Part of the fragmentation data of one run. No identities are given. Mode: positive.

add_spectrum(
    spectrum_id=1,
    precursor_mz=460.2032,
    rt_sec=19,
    m_z=[72.0823,102.0558,116.0724,118.0868,119.0925,120.0663,130.0453,136.0578,147.0788,182.0202,233.0641],
    intensity=[16,4,4,100,7,10,10,4,9,4,5]
)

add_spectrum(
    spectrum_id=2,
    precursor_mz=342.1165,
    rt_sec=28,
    m_z=[180.0646,180.0871,181.0895,222.0702,282.0933,342.1152],
    intensity=[12,16,2,5,10,100]
)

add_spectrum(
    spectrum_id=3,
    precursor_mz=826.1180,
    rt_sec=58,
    m_z=[188.0707,189.0745,203.0516,205.0975,227.0797,622.0287,623.0310,624.0332,644.0121],
    intensity=[28,3,14,18,2,100,13,3,3]
)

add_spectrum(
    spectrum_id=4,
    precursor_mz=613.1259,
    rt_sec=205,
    m_z=[85.0292,105.0161,109.0273,127.0384,145.0480,159.0290,162.0363,163.0407,164.0357,204.0474,231.0514,410.0947,411.1915],
    intensity=[3,4,5,14,13,8,100,14,7,3,9,14,3]
)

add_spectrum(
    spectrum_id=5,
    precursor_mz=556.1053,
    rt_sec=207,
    m_z=[85.0283,109.0296,127.0385,145.0503,147.0259,159.0284,162.0370,163.0398,164.0329,231.0484,410.0908],
    intensity=[3,3,10,9,5,8,100,11,4,3,9]
)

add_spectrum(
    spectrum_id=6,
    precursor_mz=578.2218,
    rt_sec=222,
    m_z=[135.0655,145.0276,177.0552,324.1023,340.1073,575.1884,578.2225],
    intensity=[6,6,14,12,5,4,100]
)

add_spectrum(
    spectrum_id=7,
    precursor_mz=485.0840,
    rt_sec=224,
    m_z=[112.0754,140.0702,145.0275,149.0589,172.9772,177.0554,178.0556,190.9861,208.9964,233.0128,251.0218,269.0315,270.0364,287.0457,305.0374,311.0921,323.0421,367.0373],
    intensity=[14,7,38,6,6,100,8,7,4,8,20,27,5,13,5,18,7,7]
)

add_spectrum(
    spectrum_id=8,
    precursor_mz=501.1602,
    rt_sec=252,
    m_z=[85.0274,97.0269,127.0391,145.0268,146.0312,177.0546,178.0586,195.0635,321.0924,339.1046],
    intensity=[2,2,4,12,3,100,13,5,2,3]
)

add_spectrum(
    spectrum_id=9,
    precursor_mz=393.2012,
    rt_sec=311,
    m_z=[149.0128,216.0988,262.1059,263.1126],
    intensity=[5,23,100,17]
)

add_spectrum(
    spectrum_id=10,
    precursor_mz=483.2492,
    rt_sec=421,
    m_z=[95.0843,107.0868,145.0989,148.9965,335.2574,336.2602,337.2694,357.2460,483.2502],
    intensity=[6,6,6,100,61,26,6,8,47]
)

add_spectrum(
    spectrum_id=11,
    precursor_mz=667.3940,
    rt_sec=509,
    m_z=[148.9978,389.1700,519.4067,540.0121,541.3848,542.3861,559.3939,622.0286,622.9407,623.0353,667.3964],
    intensity=[31,6,8,6,57,16,4,100,3,19,39]
)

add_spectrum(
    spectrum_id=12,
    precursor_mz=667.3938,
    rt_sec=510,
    m_z=[148.9970,389.1772,519.4147,520.4105,540.0028,541.3873,542.3883,543.3947,622.0283,623.0334,624.0287,667.3934],
    intensity=[36,3,9,4,5,46,16,4,100,20,5,38]
)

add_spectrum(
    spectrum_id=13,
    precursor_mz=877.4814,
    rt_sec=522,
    m_z=[283.0173,286.9905,287.9939,305.0015,573.4845,574.4871,575.5020,576.5067,577.5182,578.5153,599.4988,877.4797],
    intensity=[8,87,5,9,27,7,29,8,9,4,6,100]
)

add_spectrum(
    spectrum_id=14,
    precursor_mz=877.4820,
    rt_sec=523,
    m_z=[283.0179,286.9912,287.9959,304.9990,573.4908,574.4915,575.5000,576.5093,577.5146,599.5057,877.4818],
    intensity=[13,62,7,6,20,15,26,12,14,7,100]
)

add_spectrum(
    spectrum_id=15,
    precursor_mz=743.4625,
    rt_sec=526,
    m_z=[121.1013,148.9971,184.0725,185.0778,261.2185,263.2408,306.2748,308.3022,465.2466,595.4671,599.4520,599.5035,600.5096,617.4548,618.4536,743.4603],
    intensity=[6,28,100,7,6,5,9,6,5,11,6,54,26,15,10,20]
)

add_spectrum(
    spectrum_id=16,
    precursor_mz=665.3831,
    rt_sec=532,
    m_z=[148.9949,517.3871,539.3734,539.9991,540.3787,557.3852,558.0090,622.0278,623.0354,665.3849],
    intensity=[10,4,30,7,17,4,4,100,14,20]
)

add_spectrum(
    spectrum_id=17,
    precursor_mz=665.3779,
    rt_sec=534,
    m_z=[148.9961,539.3699,540.3682,557.3792,621.9334,622.0318,623.0345,665.3726],
    intensity=[10,32,9,5,5,100,12,29]
)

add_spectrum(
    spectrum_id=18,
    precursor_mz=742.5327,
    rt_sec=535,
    m_z=[148.9956,184.0723,185.0774,263.2315,306.2798,307.2854,308.2902,337.2750,595.4673,596.4777,599.5021,600.5097,601.5109,617.4528,618.4550,687.3588,739.4244,742.5369],
    intensity=[14,100,5,4,5,4,4,4,6,7,32,14,7,17,5,4,4,9]
)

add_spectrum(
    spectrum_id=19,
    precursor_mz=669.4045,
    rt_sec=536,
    m_z=[148.9962,389.1760,523.4400,540.0007,541.3812,543.4023,544.3882,544.4124,558.0056,622.0287,623.0359,669.4065],
    intensity=[17,5,4,5,4,41,9,11,4,100,18,30]
)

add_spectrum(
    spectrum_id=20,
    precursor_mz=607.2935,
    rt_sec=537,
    m_z=[533.2602,534.2510,535.2662,536.2770,607.2919],
    intensity=[12,4,9,2,100]
)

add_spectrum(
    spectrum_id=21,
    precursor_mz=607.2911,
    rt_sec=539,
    m_z=[533.2567,534.2577,535.2712,536.2673,607.2900],
    intensity=[15,5,5,3,100]
)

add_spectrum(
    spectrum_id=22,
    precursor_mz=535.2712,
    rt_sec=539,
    m_z=[435.2454,447.2241,506.2273,507.2786,535.2709],
    intensity=[6,4,3,11,100]
)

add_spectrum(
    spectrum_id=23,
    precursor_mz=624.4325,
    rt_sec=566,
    m_z=[475.9929,477.9889,497.4199,540.0046,558.0173,622.0286],
    intensity=[2,4,7,10,4,100]
)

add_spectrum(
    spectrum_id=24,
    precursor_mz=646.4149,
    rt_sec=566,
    m_z=[148.9970,149.1340,337.2720,389.1700,497.4221,498.4233,519.3229,519.4045,520.4066,521.4142,522.4208,547.4756,646.4131],
    intensity=[44,5,4,9,18,3,4,100,32,6,4,3,32]
)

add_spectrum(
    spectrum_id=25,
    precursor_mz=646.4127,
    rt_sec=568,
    m_z=[83.0862,148.9968,149.1320,150.0001,155.0119,167.0086,167.1429,239.2413,389.1690,497.4181,498.4315,519.4022,520.4021,521.4078,537.4141,547.4703,548.4761,646.4158],
    intensity=[3,56,5,3,3,3,2,3,9,11,3,100,27,7,4,3,5,21]
)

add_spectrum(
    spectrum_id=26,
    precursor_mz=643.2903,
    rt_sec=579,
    m_z=[148.9949,337.2670,519.4036,539.2462,547.4701,643.2906],
    intensity=[1,2,5,2,2,100]
)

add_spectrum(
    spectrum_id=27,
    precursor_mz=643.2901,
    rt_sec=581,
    m_z=[148.9985,519.4100,547.4765,643.2903],
    intensity=[4,13,7,100]
)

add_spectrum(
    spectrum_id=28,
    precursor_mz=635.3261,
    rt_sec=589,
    m_z=[460.2279,533.2484,561.2872,562.2885,563.2961,564.3042,635.3232],
    intensity=[2,2,20,8,5,3,100]
)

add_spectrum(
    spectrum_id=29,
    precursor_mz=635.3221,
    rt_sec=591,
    m_z=[561.2894,562.2959,563.3031,607.2947,635.3245],
    intensity=[16,5,6,4,100]
)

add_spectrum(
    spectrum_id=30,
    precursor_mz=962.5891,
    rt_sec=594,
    m_z=[575.5044,576.5096,681.3436,682.3548,683.3685,799.5424,962.5909],
    intensity=[3,2,8,2,4,2,100]
)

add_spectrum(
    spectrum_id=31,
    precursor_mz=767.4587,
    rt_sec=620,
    m_z=[120.9661,146.9809,184.0725,195.0031,311.2548,323.1950,324.1982,325.2102,335.2555,465.2389,487.2154,489.2327,597.4896,598.4914,599.4974,627.5262,629.5456,767.4594],
    intensity=[5,5,39,16,4,8,5,11,9,5,7,8,42,10,6,5,5,100]
)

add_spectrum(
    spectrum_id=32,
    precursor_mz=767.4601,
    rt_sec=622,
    m_z=[170.9780,184.0733,195.0025,311.2593,325.2104,335.2497,337.2740,467.2523,489.2391,571.4706,575.5020,597.4878,598.4913,623.5022,624.5126,627.5348,629.5468,767.4598],
    intensity=[7,29,15,5,9,4,6,5,8,4,5,32,16,5,5,4,5,100]
)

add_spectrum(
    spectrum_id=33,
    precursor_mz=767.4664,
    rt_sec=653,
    m_z=[170.9822,184.0736,190.9052,195.0019,323.1966,325.2115,467.2570,487.2208,489.2411,573.4846,576.5084,595.4736,596.4728,597.4836,598.4973,599.4886,765.4449,767.4612],
    intensity=[6,7,4,56,7,7,5,8,5,13,4,8,4,14,6,4,3,100]
)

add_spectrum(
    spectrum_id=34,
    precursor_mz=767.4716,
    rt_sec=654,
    m_z=[109.1014,170.9790,184.0746,195.0025,196.0044,313.2759,323.1966,325.2122,467.2509,487.2182,489.2378,573.4892,574.4897,575.5034,595.4685,597.4901,598.4937,767.4628],
    intensity=[3,4,5,71,4,3,5,6,6,5,4,10,5,7,6,11,4,100]
)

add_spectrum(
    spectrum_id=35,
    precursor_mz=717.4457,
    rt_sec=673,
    m_z=[148.9976,263.2285,437.2131,459.1906,461.2033,462.2040,573.4916,575.4996,589.4182,599.4999,601.5215,602.5353,617.4499,618.4565,621.4933,623.4978,715.4298,717.4448],
    intensity=[11,6,8,10,32,7,10,13,6,12,7,7,6,6,9,15,27,100]
)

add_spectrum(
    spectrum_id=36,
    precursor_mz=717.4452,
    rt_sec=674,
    m_z=[120.9665,124.9390,142.9488,263.2413,437.2002,459.1889,461.2027,462.2171,573.4916,589.4192,590.4230,599.4935,601.5242,619.4727,621.4932,623.4932,715.4298,717.4434],
    intensity=[5,5,7,6,16,5,26,5,6,8,5,6,10,6,8,8,24,100]
)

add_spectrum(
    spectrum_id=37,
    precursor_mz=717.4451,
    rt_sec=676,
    m_z=[120.9655,124.9388,142.9500,148.9953,437.2089,461.2028,462.2106,567.4441,573.4849,589.4319,590.4231,599.4999,601.5181,602.5170,621.4885,623.5045,715.4296,717.4442],
    intensity=[5,5,5,16,12,19,8,5,9,8,6,7,17,4,8,6,26,100]
)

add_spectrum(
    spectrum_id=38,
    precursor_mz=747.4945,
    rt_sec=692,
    m_z=[81.0686,148.9980,216.9224,263.2396,465.2374,467.2576,597.4854,598.4995,599.5020,600.5093,619.4715,620.4723,621.4858,622.4919,623.4843,744.4671,745.4775,747.4978],
    intensity=[4,100,4,5,4,10,8,5,26,9,23,11,56,20,4,15,41,67]
)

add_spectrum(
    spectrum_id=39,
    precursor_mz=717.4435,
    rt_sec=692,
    m_z=[120.9692,124.9363,142.9472,148.9975,170.9790,273.1839,415.2191,437.2028,461.2032,467.2617,489.2393,573.4881,595.4726,601.5184,623.5048,715.4347,717.4429],
    intensity=[3,3,2,10,3,3,2,10,13,5,4,3,5,5,6,8,100]
)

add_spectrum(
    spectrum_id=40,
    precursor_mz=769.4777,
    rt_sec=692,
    m_z=[148.9970,170.9777,195.0033,323.1882,325.2149,326.2157,467.2556,489.2300,490.2390,573.4855,595.4630,600.5112,647.4968,767.4635,769.4778],
    intensity=[3,7,37,5,16,4,13,14,3,4,4,3,3,42,100]
)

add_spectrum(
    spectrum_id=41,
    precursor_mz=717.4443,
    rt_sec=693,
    m_z=[124.9343,142.9492,148.9991,170.9789,273.1772,415.2210,437.2055,461.2016,462.2129,467.2537,489.2373,547.4730,573.4874,595.4727,601.5244,623.5110,715.4261,717.4437],
    intensity=[3,5,5,4,5,5,12,12,3,5,6,3,5,7,4,3,10,100]
)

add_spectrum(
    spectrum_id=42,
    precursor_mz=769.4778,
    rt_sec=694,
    m_z=[148.9945,170.9818,195.0030,325.2123,326.2155,465.2335,467.2560,468.2590,487.2177,489.2352,490.2400,573.4803,599.5067,647.4990,767.3649,767.4643,769.4772],
    intensity=[3,4,19,11,2,3,7,3,2,9,5,3,4,3,2,29,100]
)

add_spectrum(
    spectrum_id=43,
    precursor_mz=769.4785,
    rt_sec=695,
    m_z=[148.9982,170.9781,195.0039,325.2095,326.2172,337.2841,467.2544,489.2311,490.2414,599.5038,647.5027,717.4513,737.3920,739.4233,767.4586,769.4768],
    intensity=[5,4,21,11,4,4,7,7,3,4,4,2,2,2,30,100]
)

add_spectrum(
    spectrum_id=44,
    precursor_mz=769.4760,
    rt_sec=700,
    m_z=[148.9963,170.9785,195.0026,325.2127,326.2138,337.2718,338.2818,465.2335,467.2537,468.2572,489.2358,490.2372,573.4893,599.5024,647.4995,717.4257,767.4652,769.4769],
    intensity=[3,5,10,14,3,1,1,1,9,3,12,3,2,2,3,1,14,100]
)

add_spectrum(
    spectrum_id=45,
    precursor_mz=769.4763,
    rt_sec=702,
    m_z=[148.9978,170.9790,195.0027,325.2138,326.2115,467.2536,468.2551,469.2741,487.2238,489.2366,490.2397,491.2481,573.4793,599.4595,599.4982,647.5051,767.4636,769.4758],
    intensity=[2,5,6,10,3,9,1,1,1,9,3,1,1,1,2,2,8,100]
)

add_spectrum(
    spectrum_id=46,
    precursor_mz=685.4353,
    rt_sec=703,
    m_z=[575.4957,683.4478,685.4371],
    intensity=[1,1,100]
)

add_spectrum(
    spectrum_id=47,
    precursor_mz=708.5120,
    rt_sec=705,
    m_z=[383.1426,439.2050,440.2103,495.2672,496.2693,497.2803,551.3293,552.3321,553.3384,607.3927,608.3960,609.4016,663.4558,664.4592,665.4620,708.5190],
    intensity=[2,13,4,63,21,3,95,36,5,100,41,7,96,46,10,2]
)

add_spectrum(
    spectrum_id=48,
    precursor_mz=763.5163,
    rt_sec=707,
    m_z=[101.0707,102.0733,170.9762,195.0025,226.9522,325.2133,467.2496,489.2383,761.4839],
    intensity=[100,5,6,12,3,7,7,9,4]
)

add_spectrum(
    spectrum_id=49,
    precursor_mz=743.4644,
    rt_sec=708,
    m_z=[148.9969,167.0083,183.0431,245.2285,263.2373,461.1940,467.2542,485.2677,597.4910,599.5068,600.5139,619.4743,620.4583,621.4867,622.4872,639.4960,741.4434,743.4613],
    intensity=[100,3,3,5,4,3,21,6,4,61,15,3,3,93,22,4,4,59]
)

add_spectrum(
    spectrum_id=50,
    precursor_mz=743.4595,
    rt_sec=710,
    m_z=[95.0856,123.1181,148.9975,167.0077,263.2368,465.2397,467.2551,485.2680,487.2213,599.5043,600.5078,601.5129,619.4727,621.4872,622.4907,639.5042,741.4390,743.4615],
    intensity=[4,3,100,5,8,5,16,3,5,51,19,5,5,64,17,4,3,51]
)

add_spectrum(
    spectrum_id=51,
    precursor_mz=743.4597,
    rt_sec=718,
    m_z=[123.1166,148.9972,167.0078,170.9784,263.2384,301.2134,323.1970,465.2404,467.2538,468.2611,487.2215,599.5045,600.5048,619.4681,621.4865,622.4886,741.4353,743.4607],
    intensity=[3,76,4,3,6,4,6,9,13,3,10,47,11,4,61,17,3,100]
)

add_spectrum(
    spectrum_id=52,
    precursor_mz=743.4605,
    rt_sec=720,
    m_z=[148.9971,170.9792,263.2375,301.2120,323.1928,443.2587,461.2036,465.2362,467.2537,485.2616,487.2208,599.5047,600.5075,601.5139,619.4659,621.4856,622.4891,743.4601],
    intensity=[65,5,3,6,7,3,4,12,9,3,9,34,11,4,3,60,13,100]
)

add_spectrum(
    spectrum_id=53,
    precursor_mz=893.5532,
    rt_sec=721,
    m_z=[538.2397,539.2421,540.2469,541.2446,583.2172,614.2498,615.2603,616.2649,769.4756,770.4774,893.5513],
    intensity=[3,100,32,7,2,4,27,8,13,4,41]
)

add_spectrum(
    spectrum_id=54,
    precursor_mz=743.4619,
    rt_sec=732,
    m_z=[109.1019,148.9976,170.9780,301.2104,323.1960,443.2540,444.2569,465.2395,466.2400,467.2542,487.2200,488.2189,573.4910,599.5056,600.5132,621.4840,622.4940,743.4614],
    intensity=[2,33,4,7,6,4,2,13,3,5,11,3,2,18,6,26,6,100]
)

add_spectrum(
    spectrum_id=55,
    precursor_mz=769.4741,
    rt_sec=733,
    m_z=[170.9806,195.0006,323.1983,325.2127,326.2137,363.2191,433.2116,467.2538,468.2532,469.2679,487.2160,489.2352,490.2440,491.2497,702.6008,703.6011,767.4794,769.4777],
    intensity=[3,3,1,9,2,1,1,9,1,2,2,10,3,2,6,2,3,100]
)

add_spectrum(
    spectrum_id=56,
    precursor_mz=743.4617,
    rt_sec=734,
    m_z=[148.9975,167.0084,170.9800,263.2385,301.2116,323.1962,443.2556,465.2366,466.2418,467.2562,487.2214,488.2215,599.5028,600.5053,621.4868,622.4883,639.5010,743.4617],
    intensity=[31,2,5,2,9,5,3,11,4,4,9,1,15,5,23,6,1,100]
)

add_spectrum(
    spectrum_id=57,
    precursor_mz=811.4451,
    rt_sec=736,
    m_z=[301.2136,465.2417,487.2181,743.3141,743.4600,744.4625,745.4677,765.4517,793.4949,811.4529],
    intensity=[3,3,3,3,100,37,14,2,3,3]
)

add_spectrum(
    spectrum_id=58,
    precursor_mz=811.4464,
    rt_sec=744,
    m_z=[301.2149,443.2477,465.2447,487.2266,743.4628,744.3822,744.4630,744.5523,745.4686,746.4758,765.4352],
    intensity=[2,2,4,5,100,2,49,2,15,3,2]
)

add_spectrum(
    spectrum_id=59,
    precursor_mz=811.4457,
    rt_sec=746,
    m_z=[301.2112,323.1941,465.2374,466.2451,487.2169,743.4616,744.4623,745.4672,746.4745,765.4482],
    intensity=[3,2,3,2,4,100,45,14,2,2]
)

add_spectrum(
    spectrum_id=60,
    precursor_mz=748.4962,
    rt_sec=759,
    m_z=[148.9974,149.9991,167.0072,465.2435,467.2541,469.2735,599.5041,600.5090,601.5149,621.4852,622.4904,623.4944,639.4968,744.4630,744.8215,745.4676,746.4729,748.4991],
    intensity=[100,3,5,6,15,3,25,12,3,67,26,8,3,6,5,22,8,35]
)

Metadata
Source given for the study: food metagenome
Acquired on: maXis
This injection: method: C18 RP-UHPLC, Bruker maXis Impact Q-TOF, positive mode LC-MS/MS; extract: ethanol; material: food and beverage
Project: Global Foodomics dataset 3500
Accession: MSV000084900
